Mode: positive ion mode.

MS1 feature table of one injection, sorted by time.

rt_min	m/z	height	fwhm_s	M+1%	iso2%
1.06	165.049	7.4e3	8	-	-
1.08	220.023	5.2e3	3	-	-
1.09	189.008	8.1e3	3	-	-
1.12	130.966	1.5e4	80	-	-
1.14	220.023	5.1e3	2	-	-
1.14	126.990	4.1e3	7	-	-
1.15	311.124	5.1e3	5	17	-
1.16	255.944	7.3e3	16	-	-
1.18	272.936	4.2e3	3	-	-
1.19	220.023	5.6e3	4	-	-
1.20	218.974	4.2e3	2	-	-
1.21	165.046	7.1e3	45	-	-
1.21	151.034	5.0e3	61	-	-
1.23	231.633	4.6e3	3	-	-
1.24	201.072	6.4e3	4	-	-
1.24	136.062	1.0e4	5	-	-
1.24	218.977	4.7e3	4	-	-
1.24	126.988	4.2e3	4	-	-
1.25	110.008	3.0e4	76	-	-
1.25	158.961	7.0e3	29	-	-
1.25	290.087	6.4e3	5	13	-
1.25	154.989	5.9e3	44	-	-
1.25	268.103	2.5e4	5	-	-
1.26	126.991	4.1e3	20	-	-
1.30	185.114	5.1e3	1	-	-
1.30	218.148	1.3e4	5	14	-
1.30	236.995	4.2e3	4	-	-
1.31	257.975	6.3e3	29	-	-
1.31	218.974	4.2e3	4	-	-
1.31	279.092	6.6e3	14	-	-
1.33	255.942	7.9e3	11	-	-
1.33	218.977	4.1e3	3	-	-
1.33	226.154	4.2e3	4	-	-
1.34	215.092	7.1e3	90	-	-
1.35	185.022	6.1e3	14	-	-
1.35	129.978	4.1e3	4	-	-
1.36	272.933	4.8e3	14	-	-
1.37	220.026	5.3e3	2	-	-
1.39	255.942	7.3e3	6	-	-
1.39	111.010	4.7e3	77	-	-
1.40	255.945	7.4e3	6	-	-
1.41	220.023	6.0e3	7	-	-
1.45	322.054	8.8e3	7	-	-
1.46	159.027	1.3e4	8	-	-
1.46	195.961	5.4e3	5	-	-
1.46	306.081	3.0e4	6	-	-
1.46	135.029	5.8e3	5	-	-
1.47	284.099	1.8e4	6	-	-
1.47	574.160	9.2e3	4	25	6
1.47	153.057	7.6e3	6	-	-
1.47	220.999	1.5e4	7	-	-
1.47	371.051	7.6e3	6	21	-
1.47	119.035	6.6e3	6	-	-
1.48	353.040	2.1e4	6	14	-
1.48	229.152	6.6e3	6	-	-
1.48	269.089	5.1e3	6	-	-
1.48	193.002	4.4e3	6	-	-
1.49	279.092	6.2e3	3	-	-
1.49	412.077	4.3e3	6	34	-
1.50	126.993	4.1e3	3	-	-
1.51	375.187	4.3e3	6	-	-
1.51	112.006	4.6e3	72	-	-
1.52	88.951	2.8e4	1	-	-
1.52	198.939	1.6e4	2	-	-
1.52	285.101	1.5e4	2	-	-
1.52	100.112	1.4e4	1	-	-
1.52	77.036	1.4e4	2	-	-
1.52	188.919	1.3e4	1	-	-
1.52	163.027	1.3e4	2	-	-
1.52	318.877	1.2e4	1	-	-
1.52	350.832	9.9e3	3	-	-
1.52	231.907	9.9e3	51	-	-
1.52	368.844	7.2e3	2	-	-
1.52	382.070	5.0e3	3	-	-
1.52	190.943	4.8e3	2	-	-
1.53	272.936	5.0e3	3	-	-
1.53	158.027	2.7e4	91	-	-
1.53	255.942	7.9e3	4	-	-
1.54	195.965	5.3e3	13	-	-
1.55	255.945	7.1e3	3	-	-
1.56	236.073	2.7e4	2	-	-
1.56	185.114	4.7e3	3	-	-
1.57	220.023	6.3e3	4	-	-
1.57	272.936	4.2e3	2	-	-
1.62	306.165	5.6e3	4	19	-
1.62	218.974	4.3e3	2	-	-
1.63	218.148	9.0e3	2	-	-
1.68	195.965	5.0e3	2	-	-
1.68	154.992	4.8e3	3	-	-
1.70	203.034	9.6e3	50	-	-
1.70	218.977	4.5e3	6	-	-
1.71	236.070	2.5e4	7	-	-
1.71	195.961	5.3e3	18	-	-
1.72	218.151	1.1e4	13	-	-
1.72	273.954	1.4e4	53	-	-
1.72	187.056	5.9e3	51	-	-
1.73	118.122	9.4e3	49	-	-
1.73	159.968	9.4e3	76	-	-
1.73	257.975	6.9e3	17	-	-
1.73	162.006	5.0e3	52	-	-
1.74	290.945	8.6e3	51	-	-
1.74	220.023	7.8e3	9	-	-
1.74	272.933	5.0e3	7	-	-
1.74	128.019	2.3e4	53	-	-
1.74	79.018	7.5e3	51	-	-
1.75	160.987	1.5e4	53	-	-
1.77	145.000	4.0e3	19	-	-
1.77	134.117	1.3e4	8	8	-
1.77	293.074	1.1e4	4	11	-
1.77	123.053	7.6e3	1	-	-
1.78	275.073	5.1e3	4	-	-
1.79	272.936	5.2e3	10	-	-
1.80	257.979	6.3e3	3	-	-
1.80	176.554	4.2e3	52	-	-
1.81	126.991	4.5e3	21	-	-
1.82	112.051	6.3e3	1	-	-
1.82	294.046	6.3e3	2	29	-
1.82	202.013	4.1e3	52	-	-
1.82	417.207	6.6e3	2	41	-
1.83	192.065	8.2e3	3	-	-
1.83	255.945	8.0e3	14	-	-
1.83	417.201	5.6e3	3	48	-
1.83	146.060	4.5e3	3	-	-
1.83	209.092	4.2e3	3	-	-
1.84	185.023	6.5e3	17	-	-
1.84	70.012	4.8e3	52	-	-
1.85	236.073	1.2e4	2	-	-
1.85	167.012	9.3e3	52	-	-
1.85	255.942	7.4e3	4	-	-
1.85	351.164	2.6e4	2	32	-
1.85	323.182	1.1e4	2	39	-
1.86	370.138	7.5e3	2	35	-
1.86	280.674	6.0e3	2	-	-
1.86	271.670	4.3e3	2	-	-
1.87	327.060	8.9e3	2	25	-
1.87	413.203	6.1e3	3	20	-
1.87	346.033	1.2e4	2	26	-
1.87	355.039	1.1e4	2	24	-
1.87	320.657	9.5e3	2	41	-
1.87	542.068	9.5e3	2	-	-
1.87	630.081	7.2e3	3	24	-
1.87	653.110	6.6e3	2	-	-
1.88	153.040	8.2e3	2	-	-
1.88	310.176	5.5e3	3	-	-
1.88	574.129	4.0e3	2	-	-
1.88	354.030	9.5e3	2	28	-
1.89	263.071	1.5e4	3	12	-
1.89	669.104	9.2e3	2	28	-
1.89	310.173	5.9e3	8	-	-
1.89	738.373	5.5e3	2	36	-
1.89	479.578	4.0e3	2	-	-
1.89	716.389	6.6e3	2	33	-
1.89	254.161	5.3e3	2	-	-
1.90	188.067	1.1e4	3	-	-
1.90	598.290	6.6e3	2	-	-
1.90	245.058	6.3e3	3	-	-
1.90	333.177	5.5e3	3	-	-
1.90	91.054	3.0e4	2	8	-
1.90	119.072	2.3e4	2	-	-
1.90	131.049	2.0e4	2	11	-
1.90	93.069	1.6e4	2	11	-
1.90	77.038	1.6e4	2	7	-
1.90	572.136	1.5e4	2	-	-
1.90	120.879	1.4e4	1	-	-
1.90	204.033	1.3e4	2	-	-
1.90	302.003	1.3e4	3	12	-
1.90	333.990	1.2e4	3	-	-
1.90	234.059	1.0e4	3	-	-
1.90	453.064	8.7e3	2	-	-
1.90	117.056	7.8e3	2	-	-
1.90	391.095	7.6e3	2	-	-
1.90	534.194	7.4e3	2	-	-
1.90	388.087	5.5e3	2	39	-
1.90	210.051	4.9e3	3	-	-
1.91	301.999	1.1e4	3	13	-
1.91	247.128	1.0e4	3	-	-
1.91	621.331	6.6e3	2	26	-
1.91	447.593	7.1e3	1	-	-
1.91	382.193	6.6e3	2	-	-
1.91	304.161	6.2e3	4	-	-
1.91	466.569	5.4e3	2	89	-
1.91	308.141	4.2e3	2	-	-
1.91	417.246	4.2e3	3	-	-
1.92	550.114	1.9e4	2	17	-
1.92	294.536	8.9e3	2	-	-
1.92	458.573	8.4e3	2	-	-
1.92	588.064	4.0e3	2	-	-
1.92	439.596	1.2e4	2	-	-
1.92	476.037	1.2e4	2	-	-
1.92	438.089	6.2e3	2	-	-
1.92	266.073	5.9e3	2	-	-
1.92	372.097	4.1e3	2	-	-
1.92	543.766	4.0e3	2	57	-
1.93	112.050	3.1e4	2	-	-
1.93	462.101	2.4e4	2	-	-
1.93	314.045	1.4e4	1	23	-
1.93	315.055	1.0e4	2	-	-
1.93	287.079	7.0e3	2	-	-
1.93	576.735	6.8e3	2	59	-
1.93	574.147	6.7e3	2	22	-
1.93	362.844	6.0e3	2	57	-
1.93	447.056	5.8e3	2	-	-
1.93	611.099	4.6e3	2	-	-
1.93	367.150	2.0e4	2	18	-
1.93	336.069	2.0e4	2	-	-
1.93	617.204	7.6e3	2	-	-
1.93	440.091	6.4e3	4	37	-
1.94	255.945	7.3e3	4	-	-
1.94	390.679	5.2e3	2	-	-
1.95	593.301	2.2e4	2	23	7
1.95	459.598	9.7e3	1	-	-
1.95	478.572	6.1e3	2	-	-
1.95	218.148	5.4e3	4	-	-
1.95	384.186	5.3e3	2	-	-
1.96	386.688	2.6e4	2	33	-
1.96	375.698	1.0e4	3	47	-
1.96	750.386	8.1e3	2	-	-
1.96	383.680	7.3e3	2	-	-
1.96	355.940	5.4e3	2	36	-
1.96	262.083	4.9e3	2	-	-
1.96	356.189	4.3e3	2	-	-
1.96	240.102	1.4e4	2	-	-
1.96	451.599	7.6e3	3	-	-
1.96	297.137	5.4e3	2	-	-
1.96	335.513	4.3e3	2	-	-
1.97	250.093	2.6e4	2	-	-
1.97	136.062	1.3e4	4	-	-
1.97	263.596	1.3e4	3	-	-
1.97	315.546	5.6e3	2	-	-
1.97	552.737	2.1e4	2	51	-
1.97	306.544	1.9e4	2	21	-
1.97	321.056	4.6e3	2	-	-
1.97	612.079	4.0e3	2	-	-
1.98	305.086	3.0e4	2	-	-
1.98	530.756	9.7e3	2	48	-
1.98	541.744	8.5e3	2	51	-
1.98	315.550	6.8e3	2	-	-
1.98	590.124	6.3e3	2	-	-
1.98	563.727	5.5e3	2	54	-
1.98	460.090	4.9e3	2	-	-
1.98	465.705	1.3e4	2	42	-
1.98	408.222	1.2e4	2	-	-
1.98	265.080	1.1e4	2	-	-
1.98	452.096	7.4e3	2	33	-
1.98	487.236	6.4e3	3	47	-
1.98	471.074	4.7e3	2	-	-
1.99	509.221	1.2e4	2	51	-
1.99	443.721	7.2e3	2	-	-
1.99	350.702	6.9e3	2	27	-
1.99	430.201	6.1e3	2	-	-
1.99	285.134	4.2e3	2	-	-
1.99	154.990	6.1e3	84	-	-
1.99	370.206	4.3e3	1	64	-
2.00	600.346	5.8e3	1	30	-
2.00	508.210	4.2e3	2	58	-
2.01	546.803	9.9e3	2	57	-
2.01	377.524	5.8e3	2	77	-
2.01	317.160	5.0e3	2	-	-
2.01	272.166	4.7e3	3	-	-
2.01	398.204	4.6e3	2	-	-
2.02	389.201	2.6e4	2	-	-
2.02	88.951	2.5e4	1	-	-
2.02	198.939	1.8e4	1	-	-
2.02	188.919	1.4e4	1	-	-
2.02	273.955	1.3e4	11	-	-
2.02	77.038	9.9e3	2	-	-
2.02	100.111	9.4e3	1	-	-
2.02	151.035	8.6e3	21	-	-
2.02	558.286	7.0e3	1	-	-
2.02	337.201	6.8e3	1	-	-
2.02	86.096	4.7e3	1	-	-
2.02	296.642	8.3e3	2	-	-
2.02	305.647	5.6e3	2	45	-
2.02	332.506	4.8e3	3	49	-
2.02	374.878	4.6e3	2	-	-
2.02	218.974	4.4e3	7	-	-
2.03	315.677	1.1e4	2	52	-
2.03	368.146	5.3e3	2	35	-
2.03	352.195	5.1e3	3	-	-
2.03	329.672	4.7e3	2	-	-
2.03	169.045	4.1e3	128	-	-
2.04	446.197	1.1e4	2	44	-
2.04	297.803	8.6e3	2	-	-
2.04	418.676	5.2e3	2	61	-
2.04	438.212	5.0e3	2	50	-
2.04	426.662	2.1e4	2	-	-
2.04	445.635	5.6e3	2	-	-
2.05	159.092	5.1e3	2	-	-
2.05	166.089	4.6e3	3	-	-
2.05	616.315	4.3e3	2	61	-
2.05	467.256	4.2e3	2	-	-
2.05	170.059	1.8e4	2	13	-
2.05	472.239	1.6e4	2	20	-
2.05	214.585	9.7e3	2	-	-
2.05	195.610	6.7e3	1	-	-
2.05	204.133	5.6e3	2	-	-
2.05	132.080	4.6e3	2	-	-
2.06	311.125	6.8e3	2	-	-
2.07	295.129	1.5e4	2	17	-
2.07	358.696	1.4e4	2	-	-
2.07	468.746	5.2e3	2	-	-
2.07	129.979	4.2e3	15	-	-
2.08	360.200	1.0e4	2	56	-
2.08	218.151	5.3e3	3	-	-
2.08	236.070	6.7e3	3	-	-
2.09	405.158	2.4e4	2	21	-
2.09	340.074	9.1e3	2	-	-
2.09	443.116	5.6e3	2	-	-
2.09	309.167	4.7e3	2	43	-
2.09	218.977	4.4e3	9	-	-
2.09	126.995	5.2e3	2	-	-
2.09	440.212	4.9e3	2	-	-
2.09	202.013	4.3e3	108	-	-
2.10	500.222	1.0e4	3	49	-
2.10	185.023	7.0e3	53	-	-
2.10	334.152	5.4e3	2	-	-
2.11	220.117	1.5e4	2	-	-
2.11	195.123	1.2e4	2	-	-
2.11	344.602	9.4e3	2	30	-
2.11	203.139	6.7e3	2	-	-
2.11	117.038	4.4e3	1	-	-
2.11	492.233	4.3e3	2	-	-
2.11	272.159	6.2e3	2	-	-
2.12	257.975	5.8e3	2	-	-
2.12	449.207	4.7e3	2	-	-
2.13	377.689	7.2e3	2	38	-
2.13	281.151	5.6e3	2	-	-
2.13	126.990	4.9e3	19	-	-
2.13	334.111	1.1e4	2	-	-
2.13	70.013	5.1e3	90	-	-
2.13	180.088	4.9e3	2	-	-
2.14	252.074	3.1e4	2	11	-
2.14	327.161	7.8e3	2	36	-
2.15	406.202	5.4e3	2	49	-
2.15	201.123	1.8e4	2	10	-
2.15	540.244	1.8e4	2	51	-
2.15	488.283	9.6e3	2	29	-
2.15	229.118	9.4e3	2	-	-
2.15	363.657	7.7e3	2	37	-
2.15	341.846	7.4e3	2	-	-
2.15	688.362	5.9e3	2	35	-
2.15	463.756	5.8e3	2	41	-
2.15	559.216	5.8e3	2	65	-
2.15	307.505	5.6e3	2	-	-
2.15	436.908	4.1e3	2	-	-
2.16	533.257	1.3e4	2	24	-
2.16	286.106	8.7e3	2	-	-
2.16	373.151	6.9e3	2	62	-
2.16	532.260	5.9e3	2	-	-
2.16	223.109	5.6e3	2	-	-
2.16	551.237	4.4e3	3	-	-
2.17	128.019	1.5e4	116	-	-
2.17	167.549	4.2e3	29	-	-
2.17	272.936	6.3e3	3	-	-
2.17	506.464	5.7e3	2	-	-
2.17	297.089	5.6e3	2	-	-
2.17	506.263	5.0e3	3	-	-
2.18	389.691	2.2e4	2	42	-
2.18	430.698	2.1e4	2	48	-
2.18	243.133	1.0e4	2	-	-
2.18	272.933	5.5e3	3	-	-
2.19	267.169	1.6e4	3	-	-
2.19	273.951	7.5e3	3	-	-
2.19	302.123	5.9e3	2	-	-
2.19	355.671	4.9e3	2	-	-
2.19	218.151	6.3e3	3	-	-
2.19	118.122	5.3e3	21	-	-
2.19	203.033	4.2e3	4	-	-
2.20	207.110	7.4e3	2	-	-
2.20	389.240	4.7e3	1	-	-
2.20	332.528	1.8e4	2	52	-
2.20	139.018	8.0e3	129	-	-
2.20	384.555	6.3e3	2	63	-
2.20	278.491	4.9e3	2	-	-
2.20	324.699	4.1e3	2	-	-
2.21	516.763	1.2e4	2	25	-
2.21	498.292	6.1e3	2	20	-
2.21	372.106	5.5e3	2	-	-
2.21	200.602	4.9e3	2	-	-
2.22	402.188	1.8e4	2	39	-
2.22	203.066	1.8e4	2	-	-
2.22	120.080	1.1e4	3	10	-
2.22	132.102	9.7e3	2	-	-
2.22	315.147	9.1e3	2	-	-
2.22	604.290	8.5e3	2	-	-
2.22	186.560	7.6e3	2	-	-
2.22	195.563	7.0e3	2	-	-
2.22	247.125	4.4e3	2	-	-
2.22	218.974	4.4e3	3	-	-
2.22	345.214	8.9e3	2	41	-
2.22	321.624	8.8e3	2	-	-
2.22	637.289	8.6e3	2	-	-
2.22	615.310	7.9e3	2	36	-
2.22	349.209	7.0e3	2	-	-
2.22	392.171	4.5e3	2	44	-
2.22	403.156	4.1e3	3	-	-
2.23	630.345	2.2e4	2	29	-
2.23	256.459	1.9e4	2	41	-
2.23	356.205	1.5e4	2	39	-
2.23	373.198	1.2e4	2	38	-
